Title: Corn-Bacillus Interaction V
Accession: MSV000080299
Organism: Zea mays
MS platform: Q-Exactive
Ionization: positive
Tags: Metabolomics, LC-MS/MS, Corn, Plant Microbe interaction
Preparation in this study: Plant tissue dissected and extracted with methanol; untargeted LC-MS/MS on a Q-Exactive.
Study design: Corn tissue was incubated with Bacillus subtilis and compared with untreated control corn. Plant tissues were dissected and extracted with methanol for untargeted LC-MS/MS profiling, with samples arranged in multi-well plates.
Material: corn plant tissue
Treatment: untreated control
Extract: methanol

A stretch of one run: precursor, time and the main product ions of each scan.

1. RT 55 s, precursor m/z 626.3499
ABUNDANT (>30%): 353.1796. LESS ABUNDANT (5-30%): 296.1574, 353.1390, 354.1831. LOW ABUNDANCE (<5%): 297.1667, 310.7817, 355.1906.

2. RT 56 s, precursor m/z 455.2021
ABUNDANT (>30%): 455.2023. LESS ABUNDANT (5-30%): 104.1071, 140.0683, 162.0552. LOW ABUNDANCE (<5%): 81.0344, 86.0971, 97.0290, 127.0406, 151.9655, 163.0604, 166.0873, 176.0722, 179.7808, 190.0525, 213.1267, 255.0473, 265.2273, 325.1028, 361.8741, 388.2335.

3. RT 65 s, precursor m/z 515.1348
ABUNDANT (>30%): 188.0706, 515.1352. LESS ABUNDANT (5-30%): 132.0460, 146.0601, 162.0550, 189.0737, 205.0973, 263.1115. LOW ABUNDANCE (<5%): 118.0663, 127.0401, 136.0767, 140.0698, 159.0929, 174.0569, 190.0521, 192.0765, 206.1031, 237.0878, 252.0992, 258.1479, 318.0602, 497.1312.

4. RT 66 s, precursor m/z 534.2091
ABUNDANT (>30%): 188.0706. LESS ABUNDANT (5-30%): 110.0601, 146.0601, 168.0656, 189.0741, 205.0974. LOW ABUNDANCE (<5%): 118.0654, 140.0697, 144.0808, 147.0652, 159.0937, 162.0549, 163.0609, 190.0518, 196.0454, 206.1010, 208.0635.

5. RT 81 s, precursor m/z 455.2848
ABUNDANT (>30%): 239.1368. LESS ABUNDANT (5-30%): 147.0782, 162.0551, 190.0523, 213.1240, 240.1437, 372.1621, 373.1827. LOW ABUNDANCE (<5%): 81.0342, 86.0971, 109.0290, 110.0720, 120.0821, 127.0401, 140.0698, 162.0392, 162.0427, 162.0931, 225.0892, 240.1210, 265.0253, 421.2019.

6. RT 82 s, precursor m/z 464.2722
ABUNDANT (>30%): 344.2291. LESS ABUNDANT (5-30%): 86.0969, 128.1085, 130.0875, 140.0699, 172.1103, 189.1374, 243.1444, 326.2244, 345.2343, 464.2736. LOW ABUNDANCE (<5%): 85.0295, 120.0820, 128.0992, 136.0770, 152.0721, 181.2052, 267.1716, 268.0852, 302.2229, 339.9521, 428.2553.

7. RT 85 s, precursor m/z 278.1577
ABUNDANT (>30%): 190.0862, 218.0814, 219.0847, 278.1575. LESS ABUNDANT (5-30%): 132.0443, 146.0601, 149.0743, 191.0897, 220.0868. LOW ABUNDANCE (<5%): 86.0965, 87.0440, 102.0373, 110.0711, 120.0807, 131.0636, 133.0479, 147.0637, 149.0233, 164.0811, 181.0859, 192.0923, 261.1274.

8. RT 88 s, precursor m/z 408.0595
ABUNDANT (>30%): 264.0176, 282.0281, 408.0605. LESS ABUNDANT (5-30%): 120.0807, 144.1039, 161.1302, 172.1106, 191.1201, 210.0437, 238.0385, 256.0532, 265.0254, 273.0274, 283.0323. LOW ABUNDANCE (<5%): 84.0814, 85.0291, 86.0972, 162.0564, 263.9920, 282.0005, 306.0309, 336.0439.

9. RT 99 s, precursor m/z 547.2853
ABUNDANT (>30%): 547.2851. LESS ABUNDANT (5-30%): 308.1573, 430.2426. LOW ABUNDANCE (<5%): 90.0557, 138.0564, 144.0676, 177.0561, 191.0488, 196.0428, 197.0485, 198.0245, 210.0250, 234.0237, 234.1252, 251.0520, 302.0851, 309.1656, 313.0891, 379.2031, 389.1888, 431.2534, 476.2561.

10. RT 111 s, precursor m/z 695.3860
ABUNDANT (>30%): 695.3853. LESS ABUNDANT (5-30%): 162.0550, 498.3054. LOW ABUNDANCE (<5%): 109.0297, 163.0604, 190.0500, 208.0638, 270.0804, 288.1710, 316.0871, 385.2255, 388.2024, 399.2401, 444.2618, 485.2499, 486.2610, 499.3063, 526.3078, 582.3090, 583.3177, 635.3636, 636.3846.

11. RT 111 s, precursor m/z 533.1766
ABUNDANT (>30%): 162.0551, 190.0497. LESS ABUNDANT (5-30%): 86.0975, 109.0287, 127.0405, 136.0759, 140.0701, 147.0460, 163.0586, 165.0573, 166.0522, 182.0815, 191.0563, 208.0602, 308.0950. LOW ABUNDANCE (<5%): 85.0291, 120.0454, 120.0819, 162.0240, 179.0491, 270.0779, 447.3501.

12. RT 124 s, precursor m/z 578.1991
ABUNDANT (>30%): 203.0815. LESS ABUNDANT (5-30%): 140.0706, 157.0762, 204.0851, 214.0711, 325.1182, 342.1451, 343.1482. LOW ABUNDANCE (<5%): 85.0286, 130.0651, 138.0550, 145.0762, 150.0551, 158.0798, 185.0707, 255.1131, 267.1122, 279.1130, 307.1078, 326.1212, 376.1256, 578.1962.

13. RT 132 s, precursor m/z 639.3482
ABUNDANT (>30%): 110.0713, 338.1458, 451.2307. LESS ABUNDANT (5-30%): 85.0290, 111.0757, 124.0408, 147.0347, 147.0442, 162.0570, 177.0574, 179.0944, 194.0479, 197.1057, 207.0683, 268.0853, 310.1552, 320.1360, 339.1559, 365.0908, 452.2407, 550.3084, 639.3442.

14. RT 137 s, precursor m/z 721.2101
ABUNDANT (>30%): 162.0550, 190.0498. LESS ABUNDANT (5-30%): 109.0285, 127.0390, 163.0585, 191.0530, 208.0605, 270.0760, 316.0813, 334.0919, 352.1032. LOW ABUNDANCE (<5%): 81.0337, 85.0285, 146.0596, 151.0390, 204.0651, 209.0639, 262.0707, 298.0706, 317.0858, 335.0948, 478.1355.

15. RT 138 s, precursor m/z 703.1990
ABUNDANT (>30%): 162.0550, 190.0499. LESS ABUNDANT (5-30%): 109.0284, 163.0585, 208.0605, 270.0759, 316.0814, 334.0919. LOW ABUNDANCE (<5%): 81.0336, 127.0390, 146.0603, 191.0533, 204.0659, 209.0638, 252.0657, 262.0708, 271.0783, 280.0822, 298.0705, 317.0857, 352.1027, 447.3473.

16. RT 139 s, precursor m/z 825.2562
ABUNDANT (>30%): 162.0550, 190.0499, 208.0604. LESS ABUNDANT (5-30%): 109.0283, 127.0391, 146.0602, 163.0583, 174.0553, 207.0651, 270.0768, 316.0818, 334.0915, 352.1088. LOW ABUNDANCE (<5%): 81.0342, 85.0291, 175.0415, 191.0557, 192.0679, 262.0734, 280.0836, 298.0751, 317.0879.

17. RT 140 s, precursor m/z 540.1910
ABUNDANT (>30%): 149.0598, 177.0547, 209.0809. LESS ABUNDANT (5-30%): 86.0966, 93.0336, 95.0491, 106.0413, 121.0649, 125.0598, 153.0910, 178.0605, 181.0860, 210.0844, 223.0426. LOW ABUNDANCE (<5%): 85.0293, 127.0404, 150.0656, 151.0770, 167.0726, 182.0912, 209.0533, 447.3551.

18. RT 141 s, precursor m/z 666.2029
ABUNDANT (>30%): 107.0492, 162.0550, 190.0499, 208.0605. LESS ABUNDANT (5-30%): 85.0285, 109.0286, 127.0391, 131.0495, 145.0513, 163.0607, 209.0640, 279.0858, 504.1610. LOW ABUNDANCE (<5%): 86.0973, 97.0293, 108.0532, 146.0617, 153.0556, 177.0565, 191.0559, 370.1211, 447.3568.

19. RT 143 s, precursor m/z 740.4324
ABUNDANT (>30%): 354.2000, 740.4321. LESS ABUNDANT (5-30%): 140.0682, 324.1891, 349.2208, 355.2033, 696.4062. LOW ABUNDANCE (<5%): 127.0395, 162.0574, 190.0522, 267.1729, 350.2315, 354.1600, 379.0910, 460.2896, 484.2621, 510.2787, 528.2793, 529.2894, 579.3643, 697.4091, 722.4214.

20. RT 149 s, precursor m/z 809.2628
ABUNDANT (>30%): 146.0602, 162.0551, 174.0551, 190.0499. LESS ABUNDANT (5-30%): 81.0337, 109.0285, 127.0391, 147.0448, 147.0634, 163.0588, 175.0589, 192.0657, 208.0605, 254.0811, 300.0869, 316.0821, 318.0973, 334.0909, 352.1020, 438.2389, 460.2205. LOW ABUNDANCE (<5%): 204.1018.

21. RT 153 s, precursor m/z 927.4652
ABUNDANT (>30%): 460.2208, 490.2313. LESS ABUNDANT (5-30%): 461.2240, 491.2345. LOW ABUNDANCE (<5%): 162.0548, 190.0499, 314.1825, 462.2254, 492.2375.

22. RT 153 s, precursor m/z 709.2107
ABUNDANT (>30%): 162.0551, 190.0499, 208.0606. LESS ABUNDANT (5-30%): 109.0285, 127.0406, 163.0585, 178.0526, 191.0532, 316.0807, 334.0921, 352.1028. LOW ABUNDANCE (<5%): 81.0344, 85.0294, 97.0294, 117.0910, 177.0550, 209.0642, 262.0743, 270.0762, 335.1014, 367.2699, 447.3568.

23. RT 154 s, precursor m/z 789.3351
ABUNDANT (>30%): 147.0441, 204.1020. LESS ABUNDANT (5-30%): 119.0492, 148.0474, 162.0550, 190.0499, 203.1178, 205.1055, 274.1910, 292.2013, 438.2387, 789.3342. LOW ABUNDANCE (<5%): 91.0542, 109.0285, 163.0584, 208.0605, 218.1175, 221.1290, 275.1731, 293.2048, 439.2416, 643.2977.

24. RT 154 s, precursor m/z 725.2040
ABUNDANT (>30%): 162.0551, 190.0499, 208.0606. LESS ABUNDANT (5-30%): 109.0285, 127.0390, 163.0586, 194.0449, 334.0920, 352.1032. LOW ABUNDANCE (<5%): 81.0336, 85.0284, 97.0285, 166.0498, 177.0545, 191.0533, 209.0639, 262.0712, 270.0763, 298.0703, 316.0813, 335.0936, 447.3470.

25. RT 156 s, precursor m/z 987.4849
ABUNDANT (>30%): 490.2314, 520.2420. LESS ABUNDANT (5-30%): 162.0550, 190.0529, 491.2351, 521.2451. LOW ABUNDANCE (<5%): 121.0295, 127.0398, 146.0621, 147.0454, 174.0563, 177.0578, 207.0686, 208.0633, 209.0840, 211.0964, 314.1877, 316.0861, 344.1992, 492.2921, 520.1683, 522.2544.

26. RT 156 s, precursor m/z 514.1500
ABUNDANT (>30%): 162.0551, 190.0499. LESS ABUNDANT (5-30%): 86.0966, 109.0285, 127.0392, 163.0587, 208.0605, 232.0710. LOW ABUNDANCE (<5%): 81.0337, 85.0284, 97.0283, 146.1179, 147.0443, 177.0543, 191.0536, 209.0638, 259.2022, 270.0752, 305.0617, 316.0831, 334.0911, 447.3487.

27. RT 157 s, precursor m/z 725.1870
ABUNDANT (>30%): 162.0550, 190.0497, 208.0604, 725.1807. LESS ABUNDANT (5-30%): 85.0292, 97.0296, 109.0287, 127.0389, 145.0303, 146.0616, 147.0439, 163.0587, 167.0701, 177.0544, 194.0446, 204.1043, 205.0860, 207.0682, 316.0873, 334.0976, 352.1078, 581.1477.

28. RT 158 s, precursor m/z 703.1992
ABUNDANT (>30%): 162.0550, 190.0498. LESS ABUNDANT (5-30%): 109.0285, 127.0389, 163.0585, 208.0604, 270.0756, 316.0812, 334.0918. LOW ABUNDANCE (<5%): 81.0336, 97.0284, 146.0602, 191.0532, 209.0640, 252.0654, 262.0708, 271.0786, 280.0827, 298.0701, 317.0841, 352.1035, 447.3451.

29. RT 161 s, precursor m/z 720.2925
ABUNDANT (>30%): 140.0683. LESS ABUNDANT (5-30%): 109.0286, 141.0719, 146.0600, 147.0440, 162.0550, 190.0499, 207.0653. LOW ABUNDANCE (<5%): 85.0292, 121.0295, 127.0403, 174.0553, 175.0414, 177.0572, 192.0672, 204.1024, 208.0636, 231.1410, 586.4191.

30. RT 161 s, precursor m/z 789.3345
ABUNDANT (>30%): 146.0602, 147.0442, 162.0551, 163.0391, 174.0551, 204.1021. LESS ABUNDANT (5-30%): 85.0292, 109.0284, 127.0403, 164.0443, 177.0568, 190.0527, 192.0654, 203.1209, 205.1077, 208.0627, 220.0974, 274.1949, 275.1771, 292.2007, 454.2326, 643.3116.

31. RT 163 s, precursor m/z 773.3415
ABUNDANT (>30%): 147.0441, 204.1021. LESS ABUNDANT (5-30%): 119.0492, 146.0602, 148.0475, 174.0550, 203.1177, 205.1057, 274.1911, 292.2014, 438.2395, 627.3022, 773.3392. LOW ABUNDANCE (<5%): 91.0543, 109.0285, 162.0549, 192.0660, 218.1179, 221.1290, 275.1729, 439.2437, 628.3080.

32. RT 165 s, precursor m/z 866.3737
ABUNDANT (>30%): 177.0547, 207.0653, 234.1125. LESS ABUNDANT (5-30%): 145.0285, 147.0439, 162.0550, 175.0390, 178.0580, 190.0499, 208.0702, 233.1283, 235.1155, 304.2012, 305.1833, 322.2123, 498.2599, 499.2627, 866.3711. LOW ABUNDANCE (<5%): 117.0336, 248.1274, 351.1075, 690.3245.

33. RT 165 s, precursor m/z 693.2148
ABUNDANT (>30%): 146.0601, 174.0551, 192.0655. LESS ABUNDANT (5-30%): 109.0285, 127.0391, 147.0636, 162.0549, 175.0607, 178.0524, 193.0695, 208.0638, 318.0967, 336.1076. LOW ABUNDANCE (<5%): 81.0343, 97.0285, 147.0459, 177.0543, 190.0500, 196.0634, 207.0656, 300.0860, 338.2106.

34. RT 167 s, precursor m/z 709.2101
ABUNDANT (>30%): 146.0600, 174.0550, 192.0654. LESS ABUNDANT (5-30%): 109.0284, 127.0390, 147.0633, 162.0548, 166.0499, 175.0584, 194.0448, 318.0965, 336.1077. LOW ABUNDANCE (<5%): 81.0336, 97.0284, 147.0450, 177.0543, 193.0689, 207.0652, 212.0549, 246.0753, 300.0859, 447.3473.

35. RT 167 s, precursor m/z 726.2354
ABUNDANT (>30%): 146.0601, 174.0550, 192.0656, 207.0652. LESS ABUNDANT (5-30%): 109.0284, 127.0406, 147.0451, 147.0636, 162.0573, 175.0394, 175.0609, 177.0549, 193.0688, 194.0447, 208.0698, 300.0862, 318.0968, 336.1073. LOW ABUNDANCE (<5%): 81.0345, 97.0295, 190.0524, 319.1064.

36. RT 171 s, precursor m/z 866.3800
ABUNDANT (>30%): 162.0550, 177.0548, 207.0655, 234.1125. LESS ABUNDANT (5-30%): 109.0286, 127.0392, 145.0284, 146.0600, 147.0444, 163.0585, 174.0574, 175.0391, 178.0606, 190.0499, 191.0559, 208.0646, 235.1191, 316.0867, 322.2130, 498.2595, 690.3263, 866.3735.

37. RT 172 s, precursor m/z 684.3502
ABUNDANT (>30%): 147.0441, 204.1021, 684.3493. LESS ABUNDANT (5-30%): 119.0489, 148.0475, 162.0550, 190.0497, 203.1178, 205.1059, 274.1913, 292.2011, 538.3115. LOW ABUNDANCE (<5%): 109.0282, 127.0394, 146.0600, 163.0585, 177.0547, 207.0659, 208.0608, 218.1172, 275.1713, 438.2396.

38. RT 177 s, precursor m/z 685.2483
ABUNDANT (>30%): 146.0623, 147.0464, 162.0576, 205.0508, 459.1628, 685.2461. LESS ABUNDANT (5-30%): 109.0300, 127.0411, 174.0580, 177.0575, 190.0530, 204.1053, 205.0303, 206.0547, 207.0692, 208.0627, 218.0589, 232.0750, 249.0779, 445.1466, 458.1610, 460.1764.

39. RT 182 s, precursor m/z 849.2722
ABUNDANT (>30%): 146.0600, 162.0550, 174.0550, 190.0498. LESS ABUNDANT (5-30%): 81.0344, 109.0284, 127.0392, 147.0442, 147.0651, 163.0605, 175.0411, 177.0545, 192.0660, 204.1046, 207.0685, 208.0638, 270.0807, 300.0907, 316.0815, 334.0976, 352.1100. LOW ABUNDANCE (<5%): 145.0299.

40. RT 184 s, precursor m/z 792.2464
ABUNDANT (>30%): 146.0602, 162.0551, 177.0547, 190.0500, 207.0656, 792.2470. LESS ABUNDANT (5-30%): 81.0338, 109.0284, 127.0392, 145.0306, 147.0461, 163.0607, 174.0554, 175.0416, 178.0610, 192.0683, 208.0645, 230.0464, 265.1553, 374.0851, 441.2114. LOW ABUNDANCE (<5%): 316.0859.

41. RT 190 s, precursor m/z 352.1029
ABUNDANT (>30%): 162.0550. LESS ABUNDANT (5-30%): 109.0297, 127.0405, 163.0586, 190.0498, 208.0609, 230.1405. LOW ABUNDANCE (<5%): 81.0342, 85.0290, 97.0296, 99.0451, 120.0822, 130.0669, 145.0300, 146.0618, 148.0883, 177.0571, 191.0558, 209.0657, 262.0739.

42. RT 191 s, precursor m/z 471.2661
ABUNDANT (>30%): 175.0392, 177.0548, 207.0653, 265.1546. LESS ABUNDANT (5-30%): 86.0972, 119.0505, 145.0286, 147.0443, 176.0448, 178.0603, 208.0690, 295.1646, 296.1720, 298.1519, 299.1581, 315.1731, 329.0891, 372.1962. LOW ABUNDANCE (<5%): 103.0400, 120.0818, 266.1601, 412.0617.

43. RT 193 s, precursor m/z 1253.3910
ABUNDANT (>30%): 146.0601, 162.0551, 190.0498. LESS ABUNDANT (5-30%): 109.0285, 127.0391, 163.0589, 174.0552, 175.0415, 177.0549, 192.0681, 207.0652, 208.0640, 270.0804, 316.0816, 334.0991, 352.1087. LOW ABUNDANCE (<5%): 81.0344, 147.0459, 181.0512, 191.0556, 300.0910, 317.0891.

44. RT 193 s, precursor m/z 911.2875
ABUNDANT (>30%): 146.0602, 162.0551, 190.0500, 207.0652. LESS ABUNDANT (5-30%): 81.0343, 109.0286, 119.0505, 127.0403, 147.0460, 147.0650, 163.0593, 174.0551, 175.0415, 177.0572, 191.0559, 192.0685, 208.0643, 315.0850, 316.0859, 471.2675. LOW ABUNDANCE (<5%): 181.0510, 334.0956.

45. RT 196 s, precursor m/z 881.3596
ABUNDANT (>30%): 146.0602, 162.0551, 177.0550, 190.0500, 207.0653, 463.1839, 464.1867. LESS ABUNDANT (5-30%): 81.0344, 109.0286, 127.0391, 163.0601, 174.0574, 175.0414, 192.0686, 208.0639, 300.0883. LOW ABUNDANCE (<5%): 145.0297, 147.0459, 268.0850, 316.0870, 334.0977, 352.1085.

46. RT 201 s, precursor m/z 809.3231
ABUNDANT (>30%): 162.0550, 177.0547, 207.0653, 265.1545. LESS ABUNDANT (5-30%): 109.0283, 145.0285, 146.0599, 147.0442, 174.0576, 175.0390, 178.0581, 190.0498, 208.0704, 248.1280, 266.1585, 441.2026, 633.2614. LOW ABUNDANCE (<5%): 119.0505, 291.1378, 351.1133, 442.2124, 447.3531.

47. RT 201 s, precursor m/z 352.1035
ABUNDANT (>30%): 162.0551. LESS ABUNDANT (5-30%): 109.0296, 163.0585, 190.0497, 208.0640, 230.1399. LOW ABUNDANCE (<5%): 81.0343, 85.0293, 102.0923, 123.1177, 124.0879, 127.0406, 146.0613, 167.0720, 191.0545, 202.1091, 207.0666, 262.0751.

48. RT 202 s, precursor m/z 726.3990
ABUNDANT (>30%): 147.0441, 204.1020, 726.3959. LESS ABUNDANT (5-30%): 119.0506, 146.0605, 148.0473, 162.0550, 177.0543, 203.1180, 274.1956, 292.2007, 580.3604. LOW ABUNDANCE (<5%): 86.0971, 91.0552, 109.0290, 190.0511, 205.1084, 207.0655, 218.1206, 275.1798, 438.2382, 439.2490.

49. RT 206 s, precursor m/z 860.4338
ABUNDANT (>30%): 177.0546, 204.1020, 213.1274, 468.2489, 842.4227. LESS ABUNDANT (5-30%): 145.0284, 147.0440, 162.0549, 178.0579, 203.1177, 205.1054, 214.1308, 231.1378, 234.1126, 274.1909, 275.1738, 292.2014, 322.2122, 357.1698, 469.2526, 843.4255, 844.4341.

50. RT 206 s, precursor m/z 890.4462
ABUNDANT (>30%): 177.0547, 213.1274, 234.1124, 322.2122. LESS ABUNDANT (5-30%): 145.0284, 146.0601, 162.0549, 178.0581, 207.0658, 214.1310, 215.1438, 231.1385, 233.1283, 235.1197, 248.1284, 304.2008, 305.1910, 498.2600, 499.2729, 872.4326, 873.4361, 874.4494.

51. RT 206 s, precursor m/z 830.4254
ABUNDANT (>30%): 147.0441, 204.1021, 213.1275, 812.4119. LESS ABUNDANT (5-30%): 109.0286, 119.0507, 146.0603, 148.0492, 162.0550, 203.1180, 205.1057, 207.0653, 214.1341, 215.1466, 218.1211, 274.1912, 275.1794, 292.2021, 438.2394, 813.4151, 814.4244. LOW ABUNDANCE (<5%): 666.3875.

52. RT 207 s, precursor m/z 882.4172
ABUNDANT (>30%): 146.0600, 162.0551, 207.0652, 490.2313, 882.4161. LESS ABUNDANT (5-30%): 109.0287, 127.0403, 145.0302, 147.0459, 174.0555, 175.0419, 177.0548, 190.0498, 192.0676, 208.0646, 314.1881, 323.0973, 491.2349, 535.1293, 595.1404. LOW ABUNDANCE (<5%): 81.0344, 213.1300.

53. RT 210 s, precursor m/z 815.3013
ABUNDANT (>30%): 146.0601, 147.0443, 162.0573, 175.0419, 190.0525, 207.0653, 477.2010, 815.2984. LESS ABUNDANT (5-30%): 85.0290, 109.0296, 119.0500, 127.0403, 131.0507, 163.0601, 174.0570, 177.0569, 192.0687, 208.0639, 270.0801, 300.0909, 334.0940, 478.2120.

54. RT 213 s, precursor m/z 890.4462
ABUNDANT (>30%): 177.0547, 213.1274, 234.1126, 872.4343. LESS ABUNDANT (5-30%): 145.0284, 146.0600, 162.0551, 178.0582, 207.0653, 214.1313, 233.1283, 235.1155, 251.1387, 305.1908, 322.2125, 357.1707, 498.2592, 499.2597, 696.3868, 697.3896, 873.4351, 874.4444.

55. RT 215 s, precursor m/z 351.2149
ABUNDANT (>30%): 162.0551, 351.2146. LESS ABUNDANT (5-30%): 127.0402, 163.0598, 190.0508, 208.0637, 230.1432. LOW ABUNDANCE (<5%): 81.0709, 90.9775, 93.0705, 97.0292, 101.0605, 102.0922, 109.0291, 109.0656, 121.1015, 123.1178, 202.1106, 282.9106.

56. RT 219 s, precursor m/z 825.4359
ABUNDANT (>30%): 146.0605, 162.0551, 207.0656, 825.4270. LESS ABUNDANT (5-30%): 109.0295, 119.0504, 127.0401, 145.0296, 147.0451, 174.0574, 175.0406, 177.0575, 190.0525, 208.0641, 213.1299, 526.2721, 595.3038, 639.3583, 725.2590. LOW ABUNDANCE (<5%): 503.0612, 547.3441, 581.4973.

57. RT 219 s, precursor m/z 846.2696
ABUNDANT (>30%): 130.0651, 162.0551, 190.0499. LESS ABUNDANT (5-30%): 109.0296, 127.0406, 146.0601, 163.0606, 172.0781, 174.0572, 177.0553, 205.0500, 207.0679, 208.0639. LOW ABUNDANCE (<5%): 81.0341, 85.0291, 145.0297, 147.0458, 175.0412, 191.0548, 213.1298, 316.0822, 334.0954.

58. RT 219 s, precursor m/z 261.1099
ABUNDANT (>30%): 261.1091. LESS ABUNDANT (5-30%): 90.9768. LOW ABUNDANCE (<5%): 88.0222, 95.0864, 116.0538, 149.0253, 175.0297, 179.1458, 197.0169, 199.0663, 202.1461, 217.0771.

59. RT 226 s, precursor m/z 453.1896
ABUNDANT (>30%): 453.1879. LESS ABUNDANT (5-30%): 177.0571, 413.2664. LOW ABUNDANCE (<5%): 91.0145, 120.0814, 217.1631, 414.2770.

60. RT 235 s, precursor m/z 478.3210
ABUNDANT (>30%): 120.0808, 166.0864. LESS ABUNDANT (5-30%): 121.0841, 167.0921. LOW ABUNDANCE (<5%): 81.0706, 93.0702, 95.0859, 98.0609, 103.0547, 104.9912, 110.0722, 113.0008, 119.0871, 126.9219, 133.0655, 147.1654, 183.1507, 275.2035, 277.2191, 293.2151, 456.7405, 466.2095.
